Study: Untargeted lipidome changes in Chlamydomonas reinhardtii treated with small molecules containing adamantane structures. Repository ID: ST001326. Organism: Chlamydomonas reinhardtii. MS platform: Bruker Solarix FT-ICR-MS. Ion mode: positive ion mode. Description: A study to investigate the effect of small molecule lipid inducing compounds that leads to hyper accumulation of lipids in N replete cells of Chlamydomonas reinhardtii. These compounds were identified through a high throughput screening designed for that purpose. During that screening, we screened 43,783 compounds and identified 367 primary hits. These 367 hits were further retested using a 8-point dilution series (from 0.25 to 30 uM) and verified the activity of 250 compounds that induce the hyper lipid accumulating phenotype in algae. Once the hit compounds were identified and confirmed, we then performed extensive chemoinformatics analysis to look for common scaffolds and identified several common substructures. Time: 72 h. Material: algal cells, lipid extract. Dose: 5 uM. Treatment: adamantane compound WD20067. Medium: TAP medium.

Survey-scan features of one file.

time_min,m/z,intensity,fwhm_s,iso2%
47.35,645.839,2.1e6,9,-
47.41,1940.667,4.5e6,11,-
47.50,1923.975,3.0e6,7,-
47.58,646.249,2.7e6,10,-
47.58,645.783,2.1e6,10,-
47.59,1936.429,5.7e6,6,-
47.59,1944.839,2.9e6,7,-
47.64,1940.671,4.5e6,11,-
47.66,1924.012,2.9e6,11,-
47.69,1944.870,2.9e6,7,-
47.75,1932.307,5.2e6,11,-
47.75,1928.148,4.2e6,11,-
47.80,1940.708,4.6e6,13,-
47.86,1932.341,5.2e6,13,-
47.86,1928.185,4.1e6,13,-
47.90,1944.927,2.8e6,9,-
47.95,645.993,2.5e6,3,-
47.96,1924.047,2.9e6,13,-
48.03,1928.192,4.2e6,6,-
48.04,1940.716,4.5e6,6,-
48.07,1932.347,5.0e6,6,-
48.09,1944.925,2.8e6,6,-
48.15,1936.549,5.6e6,4,-
48.20,1932.348,5.3e6,6,-
48.20,1924.053,2.9e6,6,-
48.22,646.599,2.5e6,3,-
48.38,1936.511,5.9e6,33,-
48.43,646.691,2.4e6,8,-
48.48,646.742,2.3e6,3,-
48.52,1940.703,4.6e6,33,-
48.65,1924.038,3.0e6,29,-
48.65,646.677,2.6e6,5,-
48.68,1944.916,2.9e6,31,-
48.69,1928.176,4.3e6,29,-
48.72,1936.542,5.7e6,4,-
48.72,1932.367,5.3e6,4,-
48.76,646.540,2.8e6,4,-
48.79,646.636,2.2e6,7,-
48.82,1924.046,2.9e6,7,-
48.83,646.592,2.0e6,4,-
48.87,1940.713,4.6e6,23,-
48.88,1944.926,2.9e6,20,-
48.97,646.657,3.0e6,7,-
49.01,1924.049,2.9e6,17,-
49.06,1932.346,5.2e6,20,-
49.13,1928.188,4.3e6,20,-
49.17,1936.522,5.8e6,20,-
49.20,646.809,2.2e6,7,-
49.24,1944.955,2.8e6,16,-
49.27,1932.374,5.2e6,16,-
49.30,646.835,2.3e6,4,-
49.33,1924.075,3.0e6,16,-
49.36,1940.741,4.7e6,17,-
49.42,1936.549,5.7e6,16,-
49.43,1928.217,4.3e6,16,-
49.54,1936.527,5.7e6,9,-
49.54,1928.195,4.2e6,9,-
49.56,1940.723,4.6e6,5,-
49.56,646.276,2.1e6,8,-
49.62,1944.970,3.0e6,27,-
49.63,646.720,2.8e6,4,-
49.63,647.186,2.2e6,4,-
49.69,1936.564,5.8e6,26,-
49.69,1932.388,5.2e6,26,-
49.74,1940.758,4.6e6,26,-
49.83,1924.077,3.0e6,35,-
49.94,1928.230,4.2e6,26,-
50.07,646.554,2.5e6,5,-
50.10,1928.190,4.2e6,16,-
50.10,1924.053,2.8e6,13,-
50.13,1932.350,5.4e6,13,-
50.19,1940.719,4.7e6,13,-
50.20,1936.525,5.8e6,13,-
50.22,647.016,2.3e6,3,-
50.22,646.084,2.2e6,4,-
50.25,1924.025,2.9e6,8,-
50.30,1932.318,5.3e6,5,-
50.38,1944.932,3.0e6,42,-
50.41,1936.536,5.9e6,13,-
50.41,1940.732,4.7e6,13,-
50.41,1924.054,2.9e6,5,-
50.45,1928.204,4.3e6,13,-
50.45,1924.061,3.1e6,19,-
50.54,1932.349,5.4e6,23,-
50.54,1940.711,4.6e6,5,-
50.54,1928.190,4.3e6,12,-
50.62,646.204,2.0e6,9,-
50.79,646.637,2.2e6,4,-
50.87,1944.965,2.9e6,9,-
50.92,1936.552,5.7e6,13,-
50.93,1932.367,5.3e6,19,-
50.96,1928.210,4.1e6,19,-
50.98,1944.932,3.0e6,11,-
51.02,1936.520,5.9e6,5,-
51.05,1924.071,2.9e6,20,-
51.10,646.751,2.6e6,5,-
51.11,1932.309,5.2e6,6,-
51.11,1924.011,2.8e6,6,-
51.21,646.728,2.5e6,5,-
51.24,1936.505,5.9e6,39,-
51.32,1944.911,3.0e6,39,-
51.38,1940.711,4.6e6,61,-
51.40,646.294,2.1e6,11,-
51.42,646.804,2.7e6,5,-
51.46,646.760,2.7e6,6,-
51.46,647.227,2.0e6,10,-
51.47,1924.032,2.9e6,39,-
51.51,1932.329,5.4e6,39,-
51.58,1928.171,4.2e6,39,-
51.58,646.736,2.6e6,11,-
51.59,647.145,2.0e6,4,-
51.68,646.677,2.5e6,4,-
51.70,1932.289,5.2e6,7,-
51.70,1940.657,4.6e6,7,-
51.72,1936.465,6.0e6,7,-
51.72,1928.131,4.2e6,7,-
51.80,646.749,2.6e6,5,-
51.80,647.214,2.0e6,5,-
51.81,646.844,2.3e6,2,-
51.84,1944.875,2.8e6,13,-
51.85,1932.296,5.1e6,13,-
51.91,1940.664,4.5e6,13,-
51.92,1928.140,4.1e6,11,-
51.92,1923.999,2.9e6,13,-
52.02,1928.114,4.1e6,5,-
52.04,1944.847,2.9e6,12,-
52.06,646.759,2.2e6,5,-
52.09,1936.462,5.8e6,4,-
52.11,646.783,2.6e6,6,-
52.12,1923.981,2.9e6,10,-
52.18,1940.644,4.5e6,10,-
52.18,646.915,2.2e6,8,-
52.24,1936.426,5.7e6,5,-
52.24,1940.618,4.5e6,5,-
52.24,1923.955,2.9e6,5,-
52.25,1932.250,5.2e6,5,-
52.25,1944.831,2.9e6,5,-
52.30,1928.092,4.0e6,5,-
52.34,646.974,2.3e6,3,-
52.35,1940.597,4.6e6,5,-
52.36,1944.807,3.0e6,5,-
52.38,1932.227,5.0e6,5,-
52.42,647.464,2.1e6,11,-
52.43,1944.844,2.8e6,5,-
52.48,1932.259,5.1e6,8,-
52.48,1940.631,4.5e6,5,-
52.48,1923.964,2.8e6,5,-
52.53,646.992,2.7e6,5,-
52.56,1923.990,3.1e6,34,-
52.57,1936.463,5.8e6,34,-
52.61,1940.658,4.5e6,34,-
52.62,1932.287,5.3e6,34,-
52.72,1936.420,6.0e6,7,-
52.75,1932.243,5.2e6,7,-
52.75,1940.612,4.7e6,7,-
52.94,1944.869,2.9e6,26,-
53.01,1944.840,3.1e6,13,-
53.04,1936.430,5.8e6,9,-
53.04,1923.958,3.0e6,9,-
53.05,1928.130,4.2e6,34,-
53.05,646.818,2.5e6,6,-
53.08,646.843,2.1e6,5,-
53.11,646.808,2.3e6,4,-
53.17,646.793,2.7e6,5,-
53.18,1928.137,4.0e6,5,-
53.20,1932.298,5.0e6,3,-
53.20,1944.879,2.9e6,3,-
53.21,1940.666,4.5e6,3,-
53.27,1944.924,2.8e6,5,-
53.28,646.575,2.2e6,3,-
53.31,1924.045,3.0e6,5,-
53.32,646.558,2.6e6,3,-
53.33,646.487,2.1e6,4,-
53.37,1936.541,5.9e6,11,-
53.42,646.651,2.3e6,2,-
53.43,647.052,2.1e6,3,-
53.45,1928.208,4.2e6,11,-
53.46,1932.365,5.2e6,11,-
53.46,1944.947,2.9e6,11,-
53.56,1944.889,2.9e6,5,-
53.57,646.534,2.2e6,4,-
53.58,1936.485,5.5e6,4,-
53.59,1940.678,4.4e6,5,-
53.65,646.597,2.2e6,3,-
53.67,1936.500,5.7e6,22,-
53.71,1928.167,4.2e6,22,-
53.71,646.647,2.8e6,3,-
53.75,1944.906,2.9e6,22,-
53.84,646.540,2.2e6,7,-
53.85,1944.868,2.9e6,6,-
53.86,1932.324,5.2e6,22,-
53.96,646.628,2.8e6,3,-
53.97,1924.026,2.9e6,22,-
53.98,646.551,2.0e6,6,-
54.03,1932.325,5.1e6,10,-
54.07,1936.490,5.7e6,8,-
54.07,1940.695,4.6e6,10,-
54.07,646.554,2.4e6,3,-
54.27,645.994,2.1e6,6,-
54.29,646.548,2.9e6,5,-
54.29,646.083,2.2e6,11,-
54.29,647.014,2.2e6,11,-
54.38,1944.891,2.9e6,49,-
54.55,1932.310,5.3e6,49,-
54.68,1928.151,4.2e6,49,-
54.70,646.497,2.6e6,5,-
54.79,1924.013,3.1e6,46,-
54.90,646.661,2.3e6,7,-
55.06,646.585,2.8e6,6,-
55.06,647.052,2.1e6,7,-
55.06,646.119,2.1e6,6,-
55.07,1936.484,5.8e6,49,-
55.12,646.529,2.6e6,5,-
55.19,1932.296,5.3e6,7,-
55.19,1944.876,3.0e6,7,-
55.22,1940.664,4.6e6,7,-
55.22,1924.001,2.8e6,7,-
55.29,1940.702,4.7e6,35,-
55.36,646.552,2.6e6,5,-
55.39,1936.504,5.8e6,31,-
55.41,1944.912,3.0e6,35,-
55.42,646.592,2.4e6,4,-
55.44,1924.033,3.0e6,32,-
55.45,646.531,2.3e6,7,-
55.53,1928.177,4.2e6,35,-
55.55,646.031,3.0e6,7,-
55.55,645.556,2.4e6,3,-
55.78,1936.562,5.9e6,37,-
55.78,1940.756,4.6e6,40,-
55.78,1928.230,4.3e6,37,-
55.78,1944.951,2.9e6,12,-
55.81,645.680,2.3e6,3,-
55.90,646.448,2.1e6,5,-
55.94,645.588,2.1e6,5,-
55.98,1932.386,5.3e6,37,-
56.14,646.143,2.6e6,7,-
56.17,1944.970,3.0e6,24,-
56.26,1924.087,3.0e6,43,-
56.26,645.684,2.2e6,5,-
56.29,1924.117,2.8e6,7,-
56.42,646.214,2.6e6,5,-
56.44,1940.783,4.7e6,21,-
56.51,1940.745,4.7e6,7,-
56.51,1924.080,2.8e6,7,-
56.54,1928.256,4.1e6,21,-
56.61,1936.588,5.7e6,21,-
56.61,1924.117,2.9e6,11,-
56.81,1945.017,2.7e6,7,-
56.83,1936.611,5.8e6,7,-
56.85,1936.564,5.8e6,20,-
56.86,1924.136,2.7e6,7,-
56.88,1924.091,3.0e6,20,-
56.91,1940.757,4.7e6,17,-
56.99,1932.413,5.2e6,15,-
57.06,1928.256,4.2e6,15,-
57.14,1940.783,4.5e6,15,-
57.16,1936.589,5.6e6,15,-
57.16,645.923,2.7e6,3,-
57.22,1944.962,3.0e6,6,-
57.32,1940.785,4.5e6,5,-
57.34,1932.414,5.0e6,5,-
57.34,1944.996,2.9e6,5,-
57.35,1928.256,4.1e6,5,-
57.35,1924.117,2.8e6,4,-
57.36,1936.591,5.7e6,5,-
57.36,645.811,2.4e6,5,-
57.41,1944.952,2.9e6,15,-
57.49,1924.074,3.0e6,15,-
57.59,1940.740,4.5e6,15,-
57.61,1936.519,5.8e6,19,-
57.61,1928.185,4.2e6,19,-
57.64,645.800,2.1e6,3,-
57.67,645.744,2.2e6,6,-
57.76,1924.046,2.9e6,16,-
57.76,1944.927,2.9e6,19,-
57.81,645.618,2.6e6,5,-
57.84,645.103,2.1e6,5,-
57.91,646.058,2.1e6,7,-
57.94,645.593,2.6e6,11,-
57.96,645.862,2.1e6,4,-
58.06,645.846,2.1e6,9,-
58.08,1932.337,5.2e6,14,-
58.11,1940.706,4.6e6,14,-
58.15,645.366,2.3e6,11,-
58.16,1936.512,5.9e6,14,-
58.16,1944.917,2.9e6,14,-
58.31,1932.361,5.3e6,23,-
58.32,1924.064,2.9e6,23,-
58.36,1936.536,5.7e6,23,-
58.39,1940.729,4.4e6,23,-
58.39,1944.941,2.9e6,23,-
58.49,645.861,2.2e6,6,-
58.59,645.893,2.0e6,6,-
58.64,1924.049,3.0e6,19,-
58.65,1940.715,4.6e6,19,-
58.65,645.358,2.9e6,6,-
58.74,1928.189,4.1e6,19,-
58.77,1936.520,5.6e6,19,-
58.79,1932.346,5.1e6,19,-
58.80,1944.925,3.0e6,20,-
58.90,1924.070,2.9e6,7,-
58.92,1932.364,5.0e6,9,-
58.94,1928.208,4.1e6,9,-
59.00,1924.048,2.8e6,10,-
59.02,1944.933,2.8e6,16,-
59.07,1936.531,5.6e6,16,-
59.09,1940.709,4.5e6,10,-
59.15,645.416,2.1e6,5,-
59.17,1944.901,2.8e6,18,-
59.20,1928.167,4.2e6,19,-
59.20,645.293,2.9e6,5,-
59.33,645.393,2.1e6,5,-
59.39,1936.498,5.8e6,19,-
59.39,1940.691,4.4e6,19,-
59.45,1936.539,5.6e6,4,-
59.45,1932.362,5.4e6,4,-
59.45,1944.929,2.9e6,10,-
59.46,1924.082,2.9e6,9,-
59.47,1944.960,2.9e6,7,-
59.47,645.261,2.8e6,5,-
59.48,1928.206,4.0e6,4,-
59.55,645.409,2.7e6,5,-
59.56,1936.554,5.7e6,7,-
59.56,1932.380,5.0e6,7,-
59.56,1928.223,4.0e6,7,-
59.60,1932.335,5.2e6,9,-
59.66,1928.179,4.2e6,9,-
59.66,1924.040,2.8e6,9,-
59.78,1944.886,2.7e6,7,-
59.80,645.047,2.1e6,5,-
59.84,645.458,2.5e6,6,-
